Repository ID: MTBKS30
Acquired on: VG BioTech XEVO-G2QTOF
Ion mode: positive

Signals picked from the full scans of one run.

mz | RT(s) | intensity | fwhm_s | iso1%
236.963 | 735 | 3.4e2 | 1 | -
234.966 | 735 | 4.4e2 | 1 | -
184.986 | 735 | 3.4e2 | 1 | -
465.332 | 735 | 3.0e2 | 1 | -
240.159 | 736 | 5.3e2 | 1 | -
236.966 | 736 | 3.6e2 | 2 | -
171.149 | 736 | 6.6e2 | 3 | -
351.191 | 736 | 4.6e2 | 1 | -
254.156 | 736 | 3.8e2 | 2 | -
225.170 | 736 | 6.0e2 | 4 | -
245.114 | 736 | 6.8e2 | 1 | -
128.110 | 736 | 4.4e2 | 2 | -
102.126 | 736 | 5.7e2 | 1 | -
367.190 | 736 | 3.3e2 | 2 | -
365.168 | 737 | 4.2e2 | 1 | -
349.172 | 737 | 4.2e2 | 1 | -
124.084 | 737 | 3.8e2 | 1 | -
240.163 | 737 | 3.0e2 | 1 | -
104.107 | 737 | 4.6e2 | 1 | -
245.119 | 737 | 5.8e2 | 1 | -
245.109 | 737 | 3.0e2 | 1 | -
289.146 | 737 | 4.1e2 | 1 | -
240.158 | 738 | 5.1e2 | 2 | -
365.170 | 738 | 3.5e2 | 3 | -
153.142 | 738 | 3.3e2 | 1 | -
170.097 | 738 | 3.4e2 | 2 | -
351.191 | 738 | 5.4e2 | 1 | -
153.136 | 738 | 4.7e2 | 1 | -
349.172 | 738 | 4.1e2 | 2 | -
353.208 | 738 | 4.2e2 | 1 | -
335.197 | 739 | 4.3e2 | 4 | -
254.153 | 739 | 4.0e2 | 2 | -
240.163 | 739 | 3.6e2 | 1 | -
349.179 | 739 | 4.7e2 | 4 | -
236.140 | 739 | 3.8e2 | 3 | -
225.168 | 739 | 6.6e2 | 1 | -
234.964 | 739 | 5.1e2 | 6 | -
349.186 | 739 | 3.2e2 | 1 | -
240.159 | 740 | 3.7e2 | 2 | 23
146.980 | 740 | 5.6e2 | 2 | -
354.411 | 740 | 3.0e2 | 1 | -
202.182 | 741 | 3.7e2 | 4 | -
367.189 | 741 | 3.6e2 | 3 | -
158.117 | 741 | 5.8e2 | 4 | -
236.144 | 741 | 3.0e2 | 2 | -
146.983 | 741 | 4.3e2 | 3 | -
365.175 | 742 | 3.7e2 | 1 | -
349.182 | 742 | 5.4e2 | 1 | -
225.166 | 742 | 4.0e2 | 1 | -
207.160 | 742 | 3.0e2 | 1 | -
225.169 | 742 | 6.2e2 | 1 | -
354.409 | 742 | 3.3e2 | 1 | -
254.155 | 742 | 3.9e2 | 2 | -
236.966 | 742 | 3.1e2 | 1 | -
153.141 | 742 | 6.2e2 | 1 | -
289.143 | 742 | 5.4e2 | 5 | -
289.138 | 743 | 4.8e2 | 1 | -
349.177 | 743 | 4.6e2 | 1 | -
349.182 | 743 | 4.4e2 | 1 | -
236.961 | 743 | 4.4e2 | 1 | -
240.160 | 744 | 4.2e2 | 3 | -
366.371 | 744 | 3.1e2 | 1 | -
153.138 | 744 | 6.6e2 | 2 | -
171.149 | 744 | 5.1e2 | 5 | -
351.196 | 745 | 4.9e2 | 4 | -
366.375 | 745 | 3.5e2 | 2 | -
124.087 | 745 | 6.3e2 | 4 | -
536.180 | 745 | 3.6e2 | 2 | -
236.964 | 745 | 5.0e2 | 3 | -
367.188 | 745 | 4.5e2 | 2 | -
351.189 | 745 | 3.7e2 | 2 | -
349.182 | 745 | 3.6e2 | 1 | -
225.171 | 745 | 6.4e2 | 1 | -
335.199 | 745 | 5.8e2 | 8 | -
537.170 | 746 | 2.9e2 | 2 | -
366.368 | 746 | 3.3e2 | 1 | -
366.382 | 746 | 2.9e2 | 2 | -
363.156 | 746 | 2.9e2 | 1 | -
560.096 | 746 | 2.9e2 | 2 | -
536.170 | 746 | 5.6e2 | 1 | -
240.159 | 746 | 4.4e2 | 2 | -
225.168 | 746 | 5.7e2 | 5 | -
171.152 | 747 | 4.0e2 | 1 | -
234.964 | 747 | 4.4e2 | 2 | -
130.162 | 747 | 4.2e2 | 1 | -
559.096 | 747 | 6.2e2 | 5 | 26
124.086 | 747 | 6.3e2 | 1 | -
153.139 | 747 | 6.2e2 | 5 | 14
569.369 | 747 | 3.6e2 | 4 | -
367.196 | 748 | 3.2e2 | 2 | -
289.141 | 749 | 6.0e2 | 3 | -
240.157 | 749 | 4.4e2 | 2 | -
351.189 | 749 | 3.7e2 | 1 | -
202.183 | 749 | 3.6e2 | 2 | -
349.176 | 749 | 4.0e2 | 1 | -
536.166 | 750 | 5.3e2 | 6 | -
202.179 | 750 | 4.4e2 | 7 | -
231.098 | 750 | 2.9e2 | 1 | -
225.165 | 750 | 4.8e2 | 1 | -
340.358 | 750 | 3.5e2 | 2 | -
170.096 | 750 | 3.1e2 | 2 | -
349.180 | 750 | 5.1e2 | 2 | -
236.964 | 751 | 4.8e2 | 2 | -
254.152 | 751 | 3.8e2 | 1 | -
289.144 | 751 | 5.4e2 | 2 | -
240.165 | 751 | 3.5e2 | 1 | -
365.169 | 751 | 3.9e2 | 2 | -
141.958 | 751 | 3.3e2 | 2 | -
353.210 | 751 | 3.0e2 | 1 | -
226.182 | 751 | 3.8e2 | 1 | -
234.962 | 751 | 5.1e2 | 4 | -
367.193 | 752 | 3.3e2 | 1 | -
557.085 | 752 | 4.3e2 | 1 | -
245.120 | 752 | 4.2e2 | 1 | -
351.192 | 752 | 4.1e2 | 2 | -
335.195 | 752 | 4.2e2 | 1 | -
569.362 | 752 | 3.1e2 | 1 | -
110.020 | 752 | 7.5e2 | 6 | -
233.083 | 752 | 3.3e2 | 1 | -
536.159 | 752 | 3.1e2 | 2 | -
557.096 | 753 | 5.8e2 | 2 | -
289.137 | 753 | 3.1e2 | 1 | -
558.094 | 753 | 3.0e2 | 1 | -
240.159 | 754 | 5.0e2 | 3 | -
141.958 | 754 | 3.3e2 | 3 | -
349.177 | 754 | 4.5e2 | 2 | -
234.964 | 754 | 5.7e2 | 3 | -
225.168 | 754 | 6.1e2 | 2 | -
236.963 | 754 | 5.8e2 | 2 | -
240.161 | 754 | 5.1e2 | 1 | -
557.088 | 754 | 3.2e2 | 1 | -
335.198 | 755 | 5.5e2 | 1 | -
130.159 | 755 | 7.2e2 | 3 | 13
171.149 | 755 | 6.0e2 | 4 | -
367.192 | 755 | 2.9e2 | 1 | -
349.175 | 755 | 5.1e2 | 1 | -
351.193 | 755 | 4.5e2 | 0 | -
171.151 | 756 | 4.2e2 | 1 | -
112.088 | 756 | 6.0e2 | 1 | -
254.153 | 756 | 5.9e2 | 3 | -
158.118 | 756 | 5.4e2 | 2 | -
240.160 | 757 | 6.0e2 | 5 | -
349.182 | 757 | 3.7e2 | 1 | -
289.140 | 757 | 5.1e2 | 4 | -
202.181 | 757 | 5.9e2 | 3 | -
236.142 | 757 | 4.7e2 | 2 | -
146.982 | 758 | 4.8e2 | 1 | -
245.116 | 758 | 6.7e2 | 3 | -
367.193 | 758 | 3.8e2 | 1 | -
226.178 | 758 | 3.5e2 | 1 | -
254.154 | 758 | 5.5e2 | 1 | -
349.177 | 758 | 4.6e2 | 1 | -
202.176 | 759 | 3.7e2 | 1 | -
335.202 | 759 | 3.6e2 | 1 | -
351.193 | 759 | 3.5e2 | 2 | -
365.166 | 759 | 3.0e2 | 2 | -
104.107 | 759 | 6.6e2 | 6 | -
289.145 | 759 | 4.1e2 | 1 | 19
353.206 | 759 | 3.3e2 | 1 | -
335.198 | 760 | 4.5e2 | 5 | -
279.097 | 760 | 3.0e2 | 1 | -
158.121 | 760 | 5.5e2 | 1 | -
349.180 | 760 | 3.7e2 | 1 | -
245.113 | 760 | 6.9e2 | 1 | 14
226.178 | 760 | 4.1e2 | 1 | -
236.961 | 760 | 6.2e2 | 2 | -
349.178 | 760 | 5.8e2 | 3 | -
171.150 | 761 | 5.2e2 | 4 | -
143.126 | 761 | 3.4e2 | 2 | -
351.194 | 761 | 3.8e2 | 1 | -
171.147 | 761 | 4.0e2 | 1 | -
153.138 | 762 | 4.5e2 | 1 | -
234.960 | 762 | 3.1e2 | 1 | -
245.116 | 762 | 6.2e2 | 5 | -
254.150 | 763 | 3.5e2 | 1 | -
234.965 | 763 | 6.2e2 | 1 | -
289.142 | 763 | 5.6e2 | 7 | -
236.963 | 763 | 5.3e2 | 3 | -
351.202 | 764 | 2.9e2 | 3 | -
335.196 | 764 | 5.1e2 | 1 | -
171.150 | 764 | 4.4e2 | 5 | -
349.180 | 764 | 4.5e2 | 3 | -
146.981 | 764 | 6.3e2 | 3 | -
112.086 | 764 | 3.5e2 | 1 | -
153.138 | 765 | 2.9e2 | 1 | -
349.176 | 765 | 4.6e2 | 1 | -
335.204 | 765 | 3.6e2 | 1 | -
202.178 | 765 | 3.3e2 | 1 | -
153.139 | 766 | 3.5e2 | 1 | -
236.964 | 766 | 5.0e2 | 3 | -
351.192 | 766 | 4.7e2 | 1 | -
441.112 | 766 | 7.0e2 | 1 | -
169.046 | 766 | 5.4e2 | 1 | -
455.124 | 766 | 4.3e2 | 1 | -
453.213 | 766 | 3.3e2 | 1 | -
204.087 | 766 | 3.2e2 | 1 | -
172.987 | 766 | 3.2e2 | 2 | -
229.151 | 766 | 3.0e2 | 1 | -
284.908 | 767 | 7.7e2 | 1 | -
409.185 | 767 | 7.5e2 | 1 | -
